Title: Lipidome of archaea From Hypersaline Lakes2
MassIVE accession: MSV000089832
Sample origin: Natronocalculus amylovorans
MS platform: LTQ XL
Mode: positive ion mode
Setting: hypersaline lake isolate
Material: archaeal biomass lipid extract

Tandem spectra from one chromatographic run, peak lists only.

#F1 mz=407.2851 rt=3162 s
389.040;20
362.147;32
361.224;245
360.210;999

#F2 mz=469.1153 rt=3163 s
466.982;274
458.657;236
453.044;170
451.995;149
451.085;444
450.030;205
448.886;262
433.005;121
430.959;211
422.968;104
422.139;138
420.954;64
385.128;163
384.007;999
338.112;68
283.163;82
251.015;100
249.013;120

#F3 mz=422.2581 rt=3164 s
420.014;999
414.810;97
405.093;501
404.216;350
403.328;360
387.014;108
385.104;68
376.866;87
376.109;150
374.822;117
363.076;203
362.144;132
360.942;153
353.106;73
352.135;64
275.802;64
239.076;330
235.084;81

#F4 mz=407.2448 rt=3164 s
362.217;42
361.123;254
360.152;999

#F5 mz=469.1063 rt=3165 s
469.108;121
467.049;377
458.782;228
453.156;120
452.025;179
451.072;544
450.115;238
448.992;257
432.916;108
430.878;193
424.079;67
422.159;125
421.139;92
407.140;78
385.045;200
384.029;999
251.022;118
248.984;154

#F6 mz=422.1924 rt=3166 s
420.053;999
405.948;133
404.856;514
403.970;339
403.005;502
402.035;83
387.339;111
385.054;113
376.980;195
376.150;141
374.997;88
374.027;105
363.013;182
362.235;118
360.913;126
352.916;93
239.104;256
86.086;225

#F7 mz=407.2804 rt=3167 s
362.227;36
361.235;265
360.142;999

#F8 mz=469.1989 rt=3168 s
467.048;375
459.766;82
458.654;266
452.992;155
452.180;267
451.091;628
449.978;165
448.970;249
432.906;135
430.850;135
423.013;200
422.058;152
409.012;75
406.975;86
385.086;304
383.971;999
250.996;144
248.985;179

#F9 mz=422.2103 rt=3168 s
420.062;999
412.437;75
405.924;70
405.079;613
404.173;298
403.104;486
402.272;236
387.090;91
385.114;130
377.080;183
376.058;136
363.040;187
362.030;120
361.067;68
360.297;72
353.168;76
239.103;389
86.065;170

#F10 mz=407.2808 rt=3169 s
388.929;24
362.215;34
361.165;261
360.088;999

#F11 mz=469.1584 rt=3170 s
467.210;471
458.737;180
453.153;162
452.116;215
451.034;512
450.161;138
449.063;242
432.982;92
430.824;210
422.943;149
422.049;122
407.099;85
385.084;168
384.015;999
338.336;75
282.977;104
250.862;116
249.082;154

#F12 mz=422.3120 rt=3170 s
420.057;999
415.160;65
414.467;85
405.127;573
404.079;253
402.980;376
402.356;85
385.825;92
384.693;61
376.968;95
376.000;140
374.948;77
363.015;76
362.141;96
352.725;73
275.185;99
239.060;211
86.115;268

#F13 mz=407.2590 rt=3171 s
389.039;23
362.195;38
361.179;256
360.128;999

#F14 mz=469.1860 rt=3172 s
466.883;300
458.552;188
453.043;196
452.143;183
451.101;506
450.138;137
449.140;236
432.918;134
430.853;150
424.846;89
423.083;123
422.022;153
385.073;246
384.006;999
338.215;101
283.163;91
250.941;103
249.008;159

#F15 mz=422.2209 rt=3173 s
420.031;999
414.704;159
406.081;90
405.057;558
404.213;235
403.104;377
401.994;117
385.053;90
376.899;119
376.086;105
375.195;69
361.950;58
361.264;55
352.784;58
341.097;51
239.063;272
235.002;72
86.119;221

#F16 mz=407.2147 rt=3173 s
362.207;38
361.133;274
360.094;999

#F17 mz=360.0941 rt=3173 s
322.779;208
314.738;761
304.986;226
304.242;999
287.869;437
217.050;129
210.201;161

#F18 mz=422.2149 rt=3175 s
420.095;999
414.699;91
405.041;482
404.017;186
402.991;435
402.062;87
387.060;82
386.106;57
384.793;97
376.177;154
375.083;99
374.328;123
363.224;89
353.104;77
274.857;80
239.056;272
166.967;67
148.991;63

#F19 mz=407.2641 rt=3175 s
362.202;29
361.214;240
360.216;999

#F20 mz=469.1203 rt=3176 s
467.001;360
459.286;69
453.058;116
452.169;168
450.958;549
449.924;146
448.943;201
432.929;94
431.950;87
430.881;169
422.894;141
422.034;144
384.992;276
383.981;999
338.254;62
283.092;100
250.908;97
248.913;113

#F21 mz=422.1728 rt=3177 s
420.077;999
406.131;106
404.950;653
403.950;254
403.007;492
401.762;102
386.967;71
377.014;163
376.026;139
374.838;88
374.020;61
363.071;150
361.927;85
361.094;152
352.774;89
275.898;63
239.137;389
209.037;57

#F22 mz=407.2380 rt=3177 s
388.969;21
362.215;50
361.135;301
360.135;999

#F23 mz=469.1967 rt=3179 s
467.046;315
458.701;222
453.010;175
452.042;180
451.035;435
450.301;175
448.995;274
432.916;79
431.981;62
430.894;156
424.977;78
422.982;94
422.132;113
385.088;220
383.957;999
338.148;68
250.871;133
249.029;134

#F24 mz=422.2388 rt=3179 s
420.109;999
414.738;105
405.049;559
404.216;303
403.182;532
402.240;156
387.094;131
385.092;68
378.208;70
377.104;97
376.047;304
363.046;215
361.901;82
360.881;210
358.697;61
349.057;58
239.177;437
86.082;443

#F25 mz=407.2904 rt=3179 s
405.227;26
362.112;39
361.164;268
360.162;999

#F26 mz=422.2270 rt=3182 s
420.108;999
414.709;202
405.941;88
404.922;482
404.118;376
403.012;468
402.333;141
386.824;135
384.907;158
376.257;187
364.096;53
361.058;165
357.143;59
352.690;81
334.982;80
276.037;71
239.131;376
149.079;60

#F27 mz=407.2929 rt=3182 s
388.961;22
362.179;40
361.133;239
360.117;999

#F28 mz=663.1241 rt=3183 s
608.150;181
607.089;999
552.068;28
551.071;179

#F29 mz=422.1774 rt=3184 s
420.095;999
405.020;580
404.343;252
403.047;596
401.921;86
386.961;59
384.973;125
376.978;89
376.152;236
374.216;62
362.968;127
362.095;55
361.357;79
352.698;182
275.068;73
239.121;377
235.028;83
149.999;56

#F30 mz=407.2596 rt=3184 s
389.004;20
362.181;27
361.209;257
360.156;999

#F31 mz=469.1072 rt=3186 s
469.102;63
467.023;259
458.687;134
452.947;117
452.066;147
451.034;416
450.202;157
449.219;245
432.914;113
430.841;180
422.921;161
422.111;117
385.067;217
384.050;999
338.239;66
283.096;99
250.885;77
248.914;186

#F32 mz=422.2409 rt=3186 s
420.090;999
414.805;135
406.016;110
405.016;613
403.936;234
403.033;405
385.930;95
384.962;157
377.126;132
376.241;126
374.925;146
363.039;151
361.957;95
361.012;93
353.034;131
275.917;81
239.116;413
127.090;103

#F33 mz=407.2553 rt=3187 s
362.143;32
361.185;240
360.205;999

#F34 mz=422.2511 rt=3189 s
420.126;999
411.473;72
405.033;591
404.111;431
403.090;580
402.178;123
387.164;86
377.007;188
376.045;201
375.048;81
374.438;173
363.010;147
362.083;74
361.125;81
352.740;140
275.305;80
239.162;485
170.997;83

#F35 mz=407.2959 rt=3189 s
405.245;23
362.243;37
361.186;234
360.199;999

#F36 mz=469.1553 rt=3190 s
466.994;308
458.898;137
452.931;126
452.076;212
451.036;543
449.906;123
449.042;238
432.977;103
431.881;82
431.008;144
423.008;149
422.039;195
409.057;94
385.170;183
384.061;999
383.351;76
250.999;132
249.007;144

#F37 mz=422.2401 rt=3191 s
420.060;999
406.134;130
405.013;755
404.343;222
403.285;260
386.875;68
384.929;90
377.095;130
376.174;200
375.092;126
363.129;228
360.933;143
354.906;80
352.963;79
338.160;66
294.358;67
239.050;328
86.099;263

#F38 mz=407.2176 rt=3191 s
362.228;34
361.202;251
360.110;999

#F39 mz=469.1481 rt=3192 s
467.095;363
459.288;78
452.958;154
452.069;212
450.981;596
450.104;128
449.170;251
435.037;84
431.939;92
430.842;224
422.226;157
408.853;86
385.101;246
384.010;999
338.209;102
283.084;77
250.957;79
249.032;202

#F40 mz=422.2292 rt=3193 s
420.037;999
414.191;73
404.971;445
404.075;235
403.016;408
401.968;72
387.024;93
384.895;87
377.072;133
376.037;202
374.996;118
367.114;65
363.079;139
360.994;115
275.852;74
274.800;74
239.051;276
86.107;363

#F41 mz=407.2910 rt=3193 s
388.823;23
362.180;36
361.123;273
360.162;999

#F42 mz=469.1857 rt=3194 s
467.105;469
458.718;257
453.009;141
452.131;215
451.029;541
450.171;237
448.997;285
432.819;110
431.925;103
430.963;224
423.788;91
422.081;204
385.114;318
384.054;999
383.443;134
338.241;99
250.949;87
249.002;143

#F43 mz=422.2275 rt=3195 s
420.049;999
405.104;684
403.922;382
402.834;681
387.139;111
384.670;153
377.016;167
376.006;359
375.026;185
363.151;109
360.328;128
352.723;123
341.074;118
336.377;100
291.093;99
275.948;89
239.132;407
235.101;129

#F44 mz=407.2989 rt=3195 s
362.190;38
361.095;262
360.187;999

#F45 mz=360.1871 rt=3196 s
342.862;999
341.704;362
304.109;274
252.231;329
210.181;124

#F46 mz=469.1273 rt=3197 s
467.010;381
459.248;91
453.028;140
452.080;221
451.069;491
450.078;173
449.029;185
433.027;122
430.818;136
422.968;135
422.014;154
408.952;66
407.127;82
384.975;180
383.970;999
283.110;82
250.997;72
249.062;111

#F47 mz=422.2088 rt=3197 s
420.097;999
414.738;119
406.223;131
404.957;727
404.091;445
403.072;512
402.066;72
386.792;152
385.002;136
377.064;211
376.056;166
374.898;166
374.112;95
363.004;108
361.080;137
352.882;143
276.061;82
239.082;410

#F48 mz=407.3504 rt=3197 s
391.039;23
388.936;23
362.203;44
361.163;291
360.132;999

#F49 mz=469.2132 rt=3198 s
467.083;340
458.760;123
453.064;92
452.053;153
451.168;516
450.240;209
449.068;291
432.989;87
431.913;77
430.994;84
422.457;280
406.964;47
385.063;233
384.022;999
338.307;60
283.108;86
250.862;153
249.024;129

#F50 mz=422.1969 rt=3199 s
420.060;999
405.018;521
403.933;210
402.987;347
402.032;75
387.220;56
384.756;119
377.065;113
376.074;120
374.969;92
374.209;69
363.073;149
362.114;50
361.062;74
354.350;59
352.927;60
239.051;245
209.026;53

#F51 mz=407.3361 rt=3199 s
362.220;33
361.186;289
360.149;999

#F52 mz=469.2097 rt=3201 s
466.965;324
458.465;121
453.017;142
452.120;196
451.079;582
450.053;156
449.023;198
433.078;88
430.883;138
424.886;70
422.877;113
422.018;195
385.108;246
383.972;999
338.162;130
283.070;74
250.985;113
249.056;165

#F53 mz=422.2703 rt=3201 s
420.141;999
414.710;91
405.078;354
404.427;261
403.331;485
402.455;188
387.150;76
385.685;98
384.688;50
377.158;92
376.153;80
374.402;150
362.935;145
361.954;74
360.929;74
239.124;247
171.149;81
86.066;204

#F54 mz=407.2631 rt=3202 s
362.138;37
361.143;268
360.167;999

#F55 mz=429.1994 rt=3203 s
427.080;27
412.959;28
411.887;99
411.154;75
410.207;33
409.014;39
385.035;220
384.014;999
382.166;77
366.039;30
356.068;44
339.263;24
338.178;126
336.244;56
235.008;66

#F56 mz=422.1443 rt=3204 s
420.008;999
406.116;93
404.954;640
404.276;399
403.093;442
402.254;168
386.718;97
382.372;75
376.886;155
376.021;143
374.998;101
362.935;108
361.016;133
354.876;70
240.143;88
239.051;336
234.916;99
86.081;199

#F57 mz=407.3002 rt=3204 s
407.303;59
389.044;24
362.326;44
361.176;283
360.118;999

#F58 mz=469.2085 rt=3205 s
467.051;370
452.936;116
452.062;143
451.053;585
450.273;146
449.164;191
433.001;57
431.887;70
430.933;118
424.937;60
422.912;130
421.998;146
408.849;97
385.061;145
384.060;999
283.005;77
250.934;115
249.052;141

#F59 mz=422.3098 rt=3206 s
420.058;999
405.998;92
404.993;838
403.973;253
402.830;330
392.906;74
387.063;78
385.051;100
376.986;180
376.026;253
374.823;130
374.156;104
363.035;169
361.080;167
355.005;73
352.827;82
275.129;120
239.054;256

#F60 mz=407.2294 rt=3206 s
390.935;21
388.969;23
362.200;35
361.188;306
360.097;999

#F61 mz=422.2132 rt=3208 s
420.050;999
414.770;125
405.956;111
404.949;873
404.161;372
403.090;510
401.996;141
387.225;190
385.008;101
376.966;132
376.068;286
374.899;134
362.900;155
354.825;96
353.023;151
292.989;109
239.037;438
235.166;147

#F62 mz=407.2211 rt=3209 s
407.217;41
362.135;37
361.185;250
360.155;999

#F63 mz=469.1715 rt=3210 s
467.058;450
458.689;140
453.010;175
452.013;212
451.033;678
449.995;165
448.956;208
432.860;121
431.850;81
430.894;105
422.945;170
422.045;139
385.030;226
384.069;999
338.272;62
283.025;74
250.988;107
248.977;167

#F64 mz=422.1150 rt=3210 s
419.985;999
406.031;134
405.010;443
404.079;337
403.027;698
402.301;193
386.928;96
385.008;93
377.090;155
376.028;215
374.802;196
373.910;77
363.093;161
361.868;71
360.986;92
352.951;146
275.883;120
239.068;389

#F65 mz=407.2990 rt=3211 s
362.253;34
361.154;273
360.116;999

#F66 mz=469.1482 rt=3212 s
466.904;375
458.488;59
452.946;123
452.267;236
451.047;576
449.936;192
448.964;255
432.936;131
430.918;177
422.994;151
422.083;155
406.813;86
385.182;215
383.976;999
338.238;123
283.130;84
250.976;125
249.082;124

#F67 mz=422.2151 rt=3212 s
420.034;999
405.088;510
404.245;294
403.012;365
402.018;96
384.995;77
376.998;160
376.388;106
375.388;69
362.828;193
361.027;103
359.357;76
354.863;96
275.059;105
239.000;320
149.049;90
126.901;82
86.087;150

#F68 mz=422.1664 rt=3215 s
419.986;999
412.435;94
406.078;91
405.007;505
404.001;299
403.006;418
402.294;113
387.124;100
384.921;114
378.117;93
377.147;106
376.143;66
374.741;125
363.001;117
361.282;82
353.159;74
238.927;407
235.004;113

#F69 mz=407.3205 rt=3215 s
388.918;21
362.211;46
361.103;282
360.119;999

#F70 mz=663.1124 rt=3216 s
608.186;130
607.061;999
552.077;20
551.118;163

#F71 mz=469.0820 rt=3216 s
467.032;438
458.847;95
453.016;188
452.082;161
451.069;599
450.150;222
448.979;279
432.975;111
430.960;169
422.947;143
422.019;185
409.080;59
385.125;187
383.970;999
338.161;68
283.061;82
250.962;107
249.090;99

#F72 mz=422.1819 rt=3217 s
422.186;734
420.002;999
406.217;75
405.026;510
404.021;213
402.962;503
401.987;107
386.761;77
385.040;111
377.138;106
376.151;235
374.946;108
363.114;79
361.062;115
359.826;128
352.736;117
239.138;429
211.104;72

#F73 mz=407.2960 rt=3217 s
362.189;35
361.108;292
360.133;999

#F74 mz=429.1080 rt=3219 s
427.086;28
413.042;24
411.979;106
411.230;83
410.189;32
408.978;44
385.036;212
384.050;999
383.441;121
382.067;89
366.199;31
356.025;57
339.167;29
338.258;132
336.190;44
235.035;66
